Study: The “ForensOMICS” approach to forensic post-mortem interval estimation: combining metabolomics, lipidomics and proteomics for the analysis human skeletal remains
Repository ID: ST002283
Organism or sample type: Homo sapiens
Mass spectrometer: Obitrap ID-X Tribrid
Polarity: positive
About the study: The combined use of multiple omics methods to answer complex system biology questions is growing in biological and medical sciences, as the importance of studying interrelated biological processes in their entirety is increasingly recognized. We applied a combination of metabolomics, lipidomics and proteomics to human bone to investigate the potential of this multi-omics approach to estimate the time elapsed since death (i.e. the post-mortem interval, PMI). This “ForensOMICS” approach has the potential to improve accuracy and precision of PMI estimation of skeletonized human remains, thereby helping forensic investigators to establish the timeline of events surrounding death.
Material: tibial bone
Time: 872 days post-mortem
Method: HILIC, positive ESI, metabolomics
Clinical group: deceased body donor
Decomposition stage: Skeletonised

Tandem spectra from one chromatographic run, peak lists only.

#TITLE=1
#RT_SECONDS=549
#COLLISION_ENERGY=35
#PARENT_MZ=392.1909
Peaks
81.9016  0.052
103.0135  0.055
180.0223  0.053
222.1209  0.068
259.8547  0.057
276.9826  0.054
333.1522  0.074
334.6631  0.066
377.6722  0.056
392.1906  1.000
//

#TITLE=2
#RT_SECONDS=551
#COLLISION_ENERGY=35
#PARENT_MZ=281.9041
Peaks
64.7186  0.239
65.8112  0.269
69.5075  0.255
90.9764  0.745
105.4645  0.270
173.4564  1.000
173.4663  0.555
187.1800  0.329
215.5128  0.305
//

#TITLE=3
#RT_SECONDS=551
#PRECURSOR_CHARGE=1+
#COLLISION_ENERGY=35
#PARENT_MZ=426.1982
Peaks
70.0648  1.000
97.0731  0.072
123.9032  0.065
131.1660  0.074
160.0340  0.107
228.1339  0.153
296.1237  0.271
393.8820  0.071
399.1668  0.061
//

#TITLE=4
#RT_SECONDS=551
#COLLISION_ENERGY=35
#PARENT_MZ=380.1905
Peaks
89.0596  0.139
135.8876  0.145
201.1224  0.125
279.1419  0.393
380.1910  1.000
//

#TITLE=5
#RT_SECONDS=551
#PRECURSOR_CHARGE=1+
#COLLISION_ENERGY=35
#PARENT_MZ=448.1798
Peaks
73.0280  0.019
149.8535  0.014
250.1153  0.072
307.1362  0.021
448.1798  1.000
//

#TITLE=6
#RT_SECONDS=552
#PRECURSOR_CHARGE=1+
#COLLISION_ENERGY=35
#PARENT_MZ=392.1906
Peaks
149.0365  0.090
174.1546  0.101
230.7354  0.103
234.8239  0.081
248.8860  0.086
358.7867  0.098
390.2238  0.120
392.1908  1.000
//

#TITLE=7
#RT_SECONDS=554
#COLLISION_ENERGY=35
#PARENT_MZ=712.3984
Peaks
89.0599  0.493
103.8711  0.255
118.9723  0.254
120.9081  0.273
146.9127  0.260
161.9848  0.237
500.8244  0.264
533.6131  0.290
712.4029  1.000
//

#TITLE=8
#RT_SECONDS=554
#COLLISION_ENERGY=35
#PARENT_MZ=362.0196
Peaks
62.0426  0.055
64.0231  0.055
68.0172  0.051
83.9640  0.051
127.8610  0.052
223.8896  0.057
226.0445  1.000
241.2029  0.064
249.8736  0.059
//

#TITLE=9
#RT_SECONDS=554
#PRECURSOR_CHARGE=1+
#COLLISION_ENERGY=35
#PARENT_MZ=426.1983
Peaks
70.0648  1.000
71.0641  0.160
136.9164  0.145
146.8597  0.164
170.7866  0.142
228.1339  0.396
276.8224  0.157
296.1234  0.326
298.3692  0.142
302.9928  0.148
//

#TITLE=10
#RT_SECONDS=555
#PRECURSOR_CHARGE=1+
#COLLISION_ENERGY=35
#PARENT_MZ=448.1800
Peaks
91.0038  0.045
170.9863  0.050
231.8677  0.048
250.1155  0.093
330.3545  0.045
419.2255  0.047
435.6710  0.053
448.1801  1.000
//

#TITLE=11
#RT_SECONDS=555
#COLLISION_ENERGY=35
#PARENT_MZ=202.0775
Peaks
61.5762  0.040
95.2276  0.042
147.3310  0.046
147.3407  0.049
147.3486  0.064
147.3588  0.068
147.3679  0.060
147.3766  0.045
173.4589  0.068
202.0772  1.000
//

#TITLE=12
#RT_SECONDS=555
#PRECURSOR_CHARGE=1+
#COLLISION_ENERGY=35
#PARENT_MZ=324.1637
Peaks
263.7352  0.044
266.0779  0.043
272.0198  0.038
324.1638  1.000
//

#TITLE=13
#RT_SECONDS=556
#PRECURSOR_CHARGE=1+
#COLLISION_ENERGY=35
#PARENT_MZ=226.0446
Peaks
73.1640  0.091
96.6430  0.080
98.9295  0.088
126.9199  0.090
139.4449  0.092
148.5984  0.101
156.5570  0.084
173.4577  0.312
177.7056  0.087
226.0446  1.000
//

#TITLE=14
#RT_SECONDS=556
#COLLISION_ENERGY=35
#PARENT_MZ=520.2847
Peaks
89.0594  0.435
133.0854  0.279
143.9804  0.171
177.1114  0.321
337.7734  0.155
503.3059  0.354
520.2847  1.000
//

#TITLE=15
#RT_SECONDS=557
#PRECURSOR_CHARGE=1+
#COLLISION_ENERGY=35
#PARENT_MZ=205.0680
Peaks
68.9216  0.919
75.8815  0.709
118.0300  0.858
123.1446  0.745
205.0680  1.000
//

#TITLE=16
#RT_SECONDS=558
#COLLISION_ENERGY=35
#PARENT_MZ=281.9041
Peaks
66.0228  0.251
90.9763  1.000
95.0178  0.272
125.0262  0.273
157.9657  0.358
173.9604  0.601
199.9762  0.375
278.0797  0.266
//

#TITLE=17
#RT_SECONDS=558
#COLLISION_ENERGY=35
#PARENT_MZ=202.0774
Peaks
70.0045  0.030
70.0337  0.034
102.0911  0.070
105.0849  0.038
136.0801  0.038
143.1237  0.034
202.0772  1.000
//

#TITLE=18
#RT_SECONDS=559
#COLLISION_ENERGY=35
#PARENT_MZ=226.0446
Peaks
56.3143  0.256
59.3081  0.257
60.8499  0.260
81.8709  0.265
93.5206  0.252
108.6051  0.257
173.4621  1.000
226.0437  0.396
//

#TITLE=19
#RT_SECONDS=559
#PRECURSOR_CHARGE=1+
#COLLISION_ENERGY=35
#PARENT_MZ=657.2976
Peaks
136.0754  0.072
162.8126  0.047
197.1027  0.127
248.8663  0.050
313.1614  0.077
345.1444  0.050
423.9851  0.063
430.1388  0.048
494.2343  0.063
657.2983  1.000
//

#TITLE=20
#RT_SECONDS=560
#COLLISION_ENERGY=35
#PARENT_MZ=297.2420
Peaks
67.0539  0.474
69.0698  0.337
84.0821  0.310
93.0693  0.356
95.0851  0.662
109.1008  0.299
121.1005  0.332
180.7919  0.363
183.1372  1.000
206.1096  0.331
//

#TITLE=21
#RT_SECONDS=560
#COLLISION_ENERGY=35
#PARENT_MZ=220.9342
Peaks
82.1143  0.318
90.9763  1.000
91.8716  0.308
//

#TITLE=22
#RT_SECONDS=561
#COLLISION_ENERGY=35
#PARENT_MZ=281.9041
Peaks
58.6003  0.266
65.7908  0.275
87.0436  0.336
88.3046  0.274
90.9763  0.975
94.8375  0.341
101.6978  0.309
144.6639  0.281
173.4590  1.000
212.2975  0.282
//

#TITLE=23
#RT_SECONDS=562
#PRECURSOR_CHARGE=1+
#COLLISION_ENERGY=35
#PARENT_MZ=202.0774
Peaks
102.0909  0.040
103.0030  0.025
115.8805  0.030
175.0978  0.032
202.0771  1.000
//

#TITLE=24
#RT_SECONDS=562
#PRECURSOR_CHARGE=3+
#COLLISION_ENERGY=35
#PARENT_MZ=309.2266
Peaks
147.3492  0.553
147.3574  1.000
147.3670  0.595
147.3760  0.440
173.4579  0.636
538.1492  0.453
646.0702  0.469
650.3923  0.495
724.0049  0.432
786.5078  0.426
//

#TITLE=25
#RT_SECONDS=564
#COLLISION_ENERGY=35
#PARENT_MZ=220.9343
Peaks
76.0299  0.319
90.9763  1.000
95.0023  0.310
119.0973  0.265
142.0597  0.274
//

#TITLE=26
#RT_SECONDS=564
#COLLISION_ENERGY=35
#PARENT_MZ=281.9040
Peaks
63.9698  0.273
87.0437  0.307
90.9763  1.000
92.0278  0.222
179.0106  0.239
195.8496  0.221
//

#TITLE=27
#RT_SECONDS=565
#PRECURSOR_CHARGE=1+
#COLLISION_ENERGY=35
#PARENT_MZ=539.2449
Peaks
84.8932  0.180
94.0197  0.182
133.0855  0.211
181.0608  0.260
296.1232  0.974
367.1611  1.000
401.0403  0.221
405.4736  0.190
424.1825  0.477
536.9193  0.197
//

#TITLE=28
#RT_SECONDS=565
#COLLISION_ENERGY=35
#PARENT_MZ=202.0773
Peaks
63.9018  0.033
99.9065  0.034
103.0256  0.032
105.1303  0.037
202.0771  1.000
//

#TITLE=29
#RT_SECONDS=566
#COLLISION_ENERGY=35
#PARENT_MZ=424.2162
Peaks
89.0592  0.030
117.8924  0.019
225.1920  0.020
243.7376  0.019
254.1109  0.054
264.2404  0.018
424.2161  1.000
//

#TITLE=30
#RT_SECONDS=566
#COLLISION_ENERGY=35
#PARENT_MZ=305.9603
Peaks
88.8631  0.039
102.0401  0.036
111.0375  0.040
169.9853  1.000
171.1375  0.085
176.8416  0.037
219.1739  0.232
283.3432  0.044
//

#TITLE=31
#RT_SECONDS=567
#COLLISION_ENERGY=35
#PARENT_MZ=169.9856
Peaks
56.0235  0.182
144.9114  0.148
145.0138  0.151
169.9853  1.000
//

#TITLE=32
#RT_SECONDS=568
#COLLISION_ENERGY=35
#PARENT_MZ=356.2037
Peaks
68.0730  0.132
70.0648  0.387
98.0595  0.283
100.0919  0.120
143.0807  0.140
356.2039  1.000
//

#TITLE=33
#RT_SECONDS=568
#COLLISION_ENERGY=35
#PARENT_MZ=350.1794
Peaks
89.0594  0.149
90.9762  1.000
178.8473  0.152
213.0491  0.150
246.8329  0.138
281.9039  0.189
334.9007  0.170
350.1800  0.988
//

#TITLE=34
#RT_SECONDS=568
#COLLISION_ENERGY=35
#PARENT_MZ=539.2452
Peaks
169.9852  0.608
187.1073  0.576
239.1027  0.362
244.1282  0.702
273.1316  0.320
296.1230  1.000
367.1612  0.716
393.1776  0.313
//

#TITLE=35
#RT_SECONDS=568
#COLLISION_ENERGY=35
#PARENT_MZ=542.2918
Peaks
129.1023  0.204
169.1327  0.213
177.8673  0.201
254.1491  0.232
461.3131  0.204
542.2914  1.000
//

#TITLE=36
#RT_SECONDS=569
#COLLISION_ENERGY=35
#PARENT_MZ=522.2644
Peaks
78.9513  0.072
245.0378  0.087
302.1620  0.087
312.1746  0.076
337.9895  0.103
350.1805  0.089
357.8447  0.099
478.2389  0.108
522.2647  1.000
//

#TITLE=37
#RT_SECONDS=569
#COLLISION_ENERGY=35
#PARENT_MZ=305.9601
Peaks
86.9220  0.030
102.8548  0.034
169.9854  1.000
219.1740  0.114
237.9731  0.041
//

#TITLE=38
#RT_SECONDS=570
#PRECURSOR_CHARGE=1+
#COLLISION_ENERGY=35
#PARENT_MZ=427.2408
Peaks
66.9998  0.137
70.0648  0.452
71.9412  0.180
135.9971  0.153
225.1279  0.160
226.1910  0.135
237.1343  0.241
263.2305  0.151
422.2749  0.139
427.2407  1.000
//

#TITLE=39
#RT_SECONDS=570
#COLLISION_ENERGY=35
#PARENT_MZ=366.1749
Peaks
70.9545  0.318
72.0919  0.340
147.8925  0.376
187.8573  0.330
196.9412  0.326
229.7337  0.378
276.2962  0.322
307.3291  0.344
333.7412  0.372
366.1743  1.000
//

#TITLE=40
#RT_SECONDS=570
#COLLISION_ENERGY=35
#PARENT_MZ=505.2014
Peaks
112.1262  0.146
162.1278  0.122
173.8838  0.127
220.1742  0.129
243.2261  0.128
248.8311  0.147
307.1385  0.155
369.2345  0.129
480.1614  0.157
505.2011  1.000
//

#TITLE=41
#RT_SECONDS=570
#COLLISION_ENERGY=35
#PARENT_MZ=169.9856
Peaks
55.8866  0.410
64.1624  0.311
84.3862  0.307
86.8883  0.331
89.4283  0.356
90.9464  0.318
95.5915  0.313
153.2211  0.322
157.2495  0.358
169.9854  1.000
//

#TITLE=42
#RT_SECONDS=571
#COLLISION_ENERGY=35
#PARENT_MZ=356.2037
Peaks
70.0648  0.648
90.9764  0.210
157.1063  0.111
196.8611  0.100
356.2035  1.000
//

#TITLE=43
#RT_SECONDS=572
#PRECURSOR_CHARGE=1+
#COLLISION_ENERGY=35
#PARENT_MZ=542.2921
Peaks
158.8613  0.581
167.8189  0.578
206.2213  0.575
241.2376  0.600
396.1709  0.658
449.8100  0.670
542.2949  1.000
//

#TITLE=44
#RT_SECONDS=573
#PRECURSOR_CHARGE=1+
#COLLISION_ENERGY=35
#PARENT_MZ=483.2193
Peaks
70.0649  1.000
133.0856  0.498
173.9031  0.470
220.0089  0.455
238.8453  0.505
//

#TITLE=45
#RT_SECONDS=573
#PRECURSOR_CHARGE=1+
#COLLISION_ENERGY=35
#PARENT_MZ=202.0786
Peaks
82.0107  0.032
102.0912  0.034
202.0772  1.000
//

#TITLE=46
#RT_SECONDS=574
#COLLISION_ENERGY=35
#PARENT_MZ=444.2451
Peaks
143.0810  0.527
155.0812  0.526
171.0755  0.502
185.9059  0.471
187.1071  0.523
244.1288  1.000
285.1914  0.547
292.9379  0.558
327.2026  0.627
444.2455  0.765
//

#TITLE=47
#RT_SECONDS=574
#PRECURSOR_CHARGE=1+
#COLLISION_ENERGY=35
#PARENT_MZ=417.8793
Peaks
74.2854  0.189
74.7038  0.182
84.4549  0.174
84.7334  0.173
88.4737  0.180
90.9763  1.000
118.0212  0.184
158.2189  0.189
170.6702  0.181
173.4609  0.701
//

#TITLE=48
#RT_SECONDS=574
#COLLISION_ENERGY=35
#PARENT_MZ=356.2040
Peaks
70.0649  0.794
90.9766  0.767
103.1041  0.403
119.9032  0.453
171.8874  0.389
191.2415  0.388
356.2038  1.000
//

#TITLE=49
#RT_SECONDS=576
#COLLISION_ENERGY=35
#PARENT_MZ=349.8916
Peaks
77.9744  0.130
90.9762  1.000
114.1639  0.114
137.5237  0.110
173.4536  0.229
173.4626  0.471
//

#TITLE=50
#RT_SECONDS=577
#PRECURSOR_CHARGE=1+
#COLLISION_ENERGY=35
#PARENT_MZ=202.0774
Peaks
65.0767  0.032
102.0911  0.044
113.1173  0.037
145.0840  0.032
202.0773  1.000
//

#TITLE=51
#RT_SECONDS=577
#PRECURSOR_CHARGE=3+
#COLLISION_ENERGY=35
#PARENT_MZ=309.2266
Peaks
143.3609  0.227
170.2624  0.253
173.4602  1.000
194.0410  0.227
199.5861  0.232
203.4887  0.272
228.9906  0.243
257.6316  0.242
468.8082  0.337
492.9594  0.274
//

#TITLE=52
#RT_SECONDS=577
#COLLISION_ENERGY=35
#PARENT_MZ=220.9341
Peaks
90.9764  1.000
152.1321  0.299
179.1703  0.335
218.0065  0.304
//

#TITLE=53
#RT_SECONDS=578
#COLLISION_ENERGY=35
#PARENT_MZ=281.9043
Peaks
62.9224  0.195
65.2853  0.183
79.6606  0.220
90.9762  1.000
95.3811  0.214
149.6444  0.194
173.4552  0.611
173.4643  0.415
233.3617  0.184
238.5313  0.182
//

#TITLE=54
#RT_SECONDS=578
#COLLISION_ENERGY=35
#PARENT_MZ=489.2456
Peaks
80.0974  0.597
90.9763  0.819
115.0861  0.936
148.0884  0.634
158.9632  0.746
216.9222  0.592
280.2814  0.718
285.1546  1.000
325.8736  0.817
489.2418  0.981
//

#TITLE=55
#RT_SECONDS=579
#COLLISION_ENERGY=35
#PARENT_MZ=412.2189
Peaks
70.0648  1.000
87.0437  0.722
169.0959  0.370
187.1072  0.781
193.1239  0.296
377.4439  0.308
412.2176  0.674
//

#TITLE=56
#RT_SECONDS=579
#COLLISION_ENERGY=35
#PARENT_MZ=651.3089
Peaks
111.0186  0.556
119.8718  0.481
134.1577  0.586
161.8081  0.567
215.0985  0.530
219.2610  0.579
268.1266  0.506
275.8704  0.522
287.2349  0.574
453.2438  1.000
//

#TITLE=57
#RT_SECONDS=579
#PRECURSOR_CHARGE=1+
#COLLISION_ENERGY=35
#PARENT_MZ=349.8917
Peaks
71.0426  0.143
72.8855  0.147
74.0382  0.148
90.9763  1.000
105.0234  0.124
151.0962  0.155
159.9055  0.140
201.1548  0.131
281.9043  0.224
//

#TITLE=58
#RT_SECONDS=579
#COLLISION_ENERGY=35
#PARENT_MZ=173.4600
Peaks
50.8175  0.242
54.5170  0.218
54.5697  0.193
60.3848  0.230
73.7733  0.228
80.7967  0.194
86.9516  0.223
168.4950  0.204
173.4618  1.000
//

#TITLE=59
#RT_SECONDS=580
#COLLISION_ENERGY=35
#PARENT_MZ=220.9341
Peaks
90.9763  1.000
100.0496  0.371
136.9550  0.344
159.0224  0.373
179.7804  0.371
219.2127  0.349
//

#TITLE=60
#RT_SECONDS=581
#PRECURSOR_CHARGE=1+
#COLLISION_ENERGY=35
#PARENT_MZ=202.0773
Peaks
68.9555  0.032
97.0525  0.035
102.0910  0.034
186.0188  0.034
202.0772  1.000
//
